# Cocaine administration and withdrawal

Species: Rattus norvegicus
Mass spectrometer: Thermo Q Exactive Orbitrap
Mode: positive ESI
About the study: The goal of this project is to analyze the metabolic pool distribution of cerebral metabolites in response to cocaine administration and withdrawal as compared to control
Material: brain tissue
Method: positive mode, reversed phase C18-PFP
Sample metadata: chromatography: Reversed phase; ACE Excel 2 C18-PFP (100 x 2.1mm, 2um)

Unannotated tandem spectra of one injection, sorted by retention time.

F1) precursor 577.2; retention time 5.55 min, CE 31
252.9 275
427.3 365
504.3 327
515.2 476
518.0 399
520.3 947
530.3 268
532.3 237
533.7 280
544.3 535
545.3 999
558.4 533
559.2 349
560.0 323

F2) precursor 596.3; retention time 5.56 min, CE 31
216.8 85
217.8 20
288.9 380
290.0 232
360.9 125
362.0 107
432.9 100
434.0 139
505.2 79
506.1 74
576.5 68
577.2 340
578.1 999
579.1 23

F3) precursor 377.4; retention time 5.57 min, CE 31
161.0 108
195.3 96
306.2 115
307.4 131
317.1 228
331.1 136
333.4 194
341.3 177
344.4 395
345.3 543
346.7 163
358.4 175
359.2 999
360.0 379

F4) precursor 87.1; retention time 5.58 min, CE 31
55.1 999
57.2 103
59.1 12
69.1 684

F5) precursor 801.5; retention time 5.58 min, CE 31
476.2 26
485.4 30
618.6 28
724.5 48
728.7 31
733.5 33
739.5 56
740.7 60
751.3 36
757.1 24
767.4 36
768.3 39
777.1 24
783.6 999

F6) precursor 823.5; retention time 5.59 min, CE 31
640.6 33
764.5 999

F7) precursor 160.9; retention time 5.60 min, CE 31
87.2 13
101.1 12
114.3 18
117.0 32
118.1 24
119.1 10
128.3 86
129.0 999
133.1 23
142.1 29
143.0 79
144.1 16

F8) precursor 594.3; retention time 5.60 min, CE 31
215.9 71
216.9 109
288.3 141
289.0 581
309.4 44
360.8 254
432.8 291
504.7 83
505.3 50
561.5 81
563.3 44
575.2 43
576.5 280
577.1 999

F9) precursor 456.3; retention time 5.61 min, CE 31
348.7 10
365.4 11
423.3 15
437.2 16
439.2 999

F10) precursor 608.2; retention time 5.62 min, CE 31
293.2 42
311.4 64
312.4 53
549.1 38
559.5 41
571.4 45
572.5 81
575.5 155
576.5 83
577.6 53
588.6 65
589.6 454
590.3 999
591.3 187

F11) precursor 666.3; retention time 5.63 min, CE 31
216.7 148
288.2 130
289.0 895
360.1 74
361.0 305
431.3 121
432.4 102
433.1 293
504.2 86
505.0 258
576.3 44
577.2 133
648.5 306
649.2 999

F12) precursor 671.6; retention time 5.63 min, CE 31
276.1 430
285.7 255
293.0 260
312.9 385
367.3 259
508.9 283
597.6 290
599.5 455
603.2 230
611.5 242
638.6 390
652.9 999
653.6 382
654.7 253

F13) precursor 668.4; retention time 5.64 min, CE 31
216.7 87
288.9 432
290.0 254
360.4 71
361.2 67
361.9 114
432.2 37
432.9 119
434.0 187
505.0 62
505.9 177
578.0 102
648.7 39
650.1 999

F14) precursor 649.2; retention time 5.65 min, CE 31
321.3 243
367.2 122
491.5 82
517.4 80
586.2 196
588.9 121
603.8 104
616.5 144
617.7 155
629.6 90
630.4 252
631.3 278
639.2 183
647.5 999

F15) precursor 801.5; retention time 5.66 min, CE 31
604.6 16
618.7 16
619.4 17
636.0 16
655.6 36
667.7 16
724.4 59
726.7 16
727.3 22
733.2 15
766.2 16
769.2 23
782.9 135
783.6 999

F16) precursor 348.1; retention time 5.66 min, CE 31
223.0 16
313.2 10
329.3 20
331.1 999
343.3 15

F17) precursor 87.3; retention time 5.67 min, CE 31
55.1 999
57.2 100
59.2 17
69.1 782
87.2 30

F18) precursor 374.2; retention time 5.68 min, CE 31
305.3 205
313.0 610
327.1 392
336.9 212
339.3 370
340.6 304
341.2 999
342.1 266
343.1 677
347.2 373
355.2 888
356.1 494
357.2 761
374.2 275

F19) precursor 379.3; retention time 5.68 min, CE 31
144.4 42
145.0 168
216.5 96
217.4 31
288.9 238
289.9 53
343.2 105
346.2 90
347.2 72
348.2 35
360.9 999
362.0 110
366.4 30
370.8 51

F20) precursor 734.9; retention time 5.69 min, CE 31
343.3 999
345.2 426
347.1 340
439.2 318
645.6 322
661.4 358
687.3 499
689.5 515
701.5 621
702.5 418
703.4 394
715.7 887
716.9 533
735.3 385

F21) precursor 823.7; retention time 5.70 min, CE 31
640.6 28
764.5 999
765.5 26

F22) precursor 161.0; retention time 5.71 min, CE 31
87.1 12
101.0 16
114.3 22
115.1 11
117.0 27
118.1 36
119.2 24
128.1 56
129.1 999
132.1 18
133.2 34
142.1 44
143.2 101
144.1 26

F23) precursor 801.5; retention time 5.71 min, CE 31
520.1 76
655.1 42
724.5 41
725.5 38
740.3 92
765.8 46
767.5 135
768.6 55
769.6 77
781.5 47
782.4 53
783.5 999
784.5 45
785.7 39

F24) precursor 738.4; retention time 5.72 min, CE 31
288.3 129
289.0 999
359.9 50
360.9 420
432.1 123
433.0 420
503.7 35
504.8 436
575.9 70
576.9 237
648.3 47
649.0 141
720.4 99
721.1 975

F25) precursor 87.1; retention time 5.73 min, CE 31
55.1 999
57.2 81
69.2 592

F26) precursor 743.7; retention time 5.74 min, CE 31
289.0 208
290.3 461
435.1 344
436.0 208
625.5 164
652.5 172
667.0 348
671.8 279
674.8 193
675.9 245
679.5 175
712.9 184
724.8 999
725.5 754

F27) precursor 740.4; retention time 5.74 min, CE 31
288.3 116
289.0 596
289.9 116
360.1 65
361.0 285
432.9 308
434.0 67
505.0 296
576.8 194
578.0 72
649.1 86
720.5 216
721.2 999
722.1 397

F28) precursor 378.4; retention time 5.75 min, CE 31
223.0 210
294.1 267
317.1 278
319.1 185
331.3 219
332.3 159
345.1 500
346.1 601
347.2 999
348.3 235
359.2 369
360.2 299
361.3 854
370.3 162

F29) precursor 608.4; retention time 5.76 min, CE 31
547.3 12
559.4 107
574.6 12
575.4 18
576.4 10
577.5 16
588.7 16
589.4 27
590.3 171
591.2 999

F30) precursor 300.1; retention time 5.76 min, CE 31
265.1 13
267.2 32
271.0 17
281.1 21
283.1 999
